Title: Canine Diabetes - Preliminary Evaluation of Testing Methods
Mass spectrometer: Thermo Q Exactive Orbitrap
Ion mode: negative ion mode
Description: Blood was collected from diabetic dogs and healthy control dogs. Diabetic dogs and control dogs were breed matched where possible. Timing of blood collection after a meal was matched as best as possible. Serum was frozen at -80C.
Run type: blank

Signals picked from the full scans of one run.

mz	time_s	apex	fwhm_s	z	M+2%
175.0205	45	2.5e4	1	-	-
146.0458	45	2.4e4	1	-	-
123.0199	45	2.4e4	1	-	-
151.0228	45	1.5e5	2	-	-
234.0088	45	1.1e5	2	-	-
150.0265	45	6.8e4	2	-	-
188.9848	45	5.8e4	4	-	-
189.0057	45	5.3e4	3	-	-
178.9974	45	4.6e4	3	-	-
179.8414	45	4.0e4	2	-	-
278.0159	45	3.6e4	2	-	-
222.9846	45	3.1e4	2	-	-
147.0085	45	3.0e4	2	-	-
227.9957	45	2.3e4	4	-	-
217.9969	45	4.5e4	3	-	-
258.9706	45	4.0e4	3	-	-
212.0214	45	3.4e4	3	-	-
121.0122	46	5.3e4	3	-	-
148.9898	46	4.8e4	4	-	-
220.9744	46	2.5e4	2	-	-
320.8862	46	4.1e4	22	-	-
188.0007	46	2.4e4	3	-	-
134.9901	46	6.8e4	4	-	-
277.9835	46	4.0e4	5	-	-
133.9942	46	3.3e4	3	-	-
440.8857	46	2.3e4	3	-	-
324.9850	46	2.3e4	4	-	-
278.9799	47	1.4e5	3	-	-
231.9781	47	1.4e5	5	-	-
170.9742	47	4.6e4	6	-	-
260.9693	47	3.4e4	4	-	-
236.9688	47	2.5e4	1	-	-
210.9722	47	2.7e4	2	-	-
176.9611	48	7.4e4	650	-	-
231.9314	48	4.4e4	50	-	-
191.9463	48	4.2e4	2	-	-
138.0309	48	2.8e4	3	-	-
146.9661	48	7.1e4	2	-	-
129.9758	48	5.5e4	3	-	-
173.9655	48	3.2e4	2	-	-
119.9469	49	2.6e4	3	-	-
144.9229	49	8.7e4	199	-	-
257.8191	50	4.9e4	25	-	-
299.9176	50	2.3e4	5	-	-
207.9310	51	2.4e4	2	-	-
88.8991	52	1.0e5	2	-	-
144.9774	52	3.1e4	14	-	-
75.0082	52	1.3e5	51	-	-
387.1143	52	2.9e4	2	-	-
196.9407	52	2.8e4	2	-	-
89.0749	53	1.2e5	2	-	-
138.0308	53	2.7e4	5	-	-
89.0767	53	6.9e4	2	-	-
149.0454	55	6.6e4	2	-	-
88.9011	55	7.2e4	3	-	-
100.9879	56	1.2e5	13	-	-
197.9401	56	2.4e4	5	-	-
102.9488	56	4.5e4	31	-	-
343.9946	56	3.6e4	2	-	-
256.9004	56	4.1e4	51	-	-
88.8989	58	1.4e5	4	-	-
146.9233	59	2.9e4	23	-	-
524.8631	59	2.6e4	3	-	-
440.8855	59	2.7e4	6	-	-
178.9774	59	9.0e4	106	-	-
254.8845	59	3.9e4	40	-	-
230.9556	61	3.2e4	6	-	-
170.8709	61	2.6e4	2	-	-
100.9879	61	1.1e5	3	-	-
188.9329	61	3.6e4	8	-	-
115.0401	61	2.6e4	3	-	-
150.9828	62	3.5e4	34	-	-
89.0752	62	1.6e5	2	-	-
93.0076	62	7.6e4	70	-	-
88.9012	63	1.1e5	3	-	-
255.8220	63	4.3e4	30	-	-
100.9879	63	1.2e5	4	-	-
89.0766	63	8.3e4	2	-	-
308.9304	63	2.8e4	11	-	-
115.0036	64	2.4e4	3	-	-
160.9179	64	6.9e4	122	-	-
233.9048	64	2.4e4	1	-	-
89.0754	66	1.3e5	1	-	-
88.9013	66	8.1e4	1	-	-
290.9332	66	2.6e4	23	-	-
144.9916	67	2.4e4	1	-	-
231.8946	68	4.1e4	66	-	-
196.9409	68	2.4e4	1	-	-
318.8703	69	2.5e4	7	-	-
100.9879	70	1.2e5	12	-	-
88.8994	70	7.9e4	3	-	-
116.0352	71	2.3e4	3	-	-
149.0091	71	4.3e4	31	-	-
186.9173	71	2.5e4	5	-	-
88.9665	72	1.6e5	3	-	-
78.9586	72	2.7e4	10	-	-
201.0012	73	3.3e4	2	-	-
218.9818	73	5.1e4	2	-	-
157.0116	73	9.3e4	2	-	-
197.9630	73	2.5e4	4	-	-
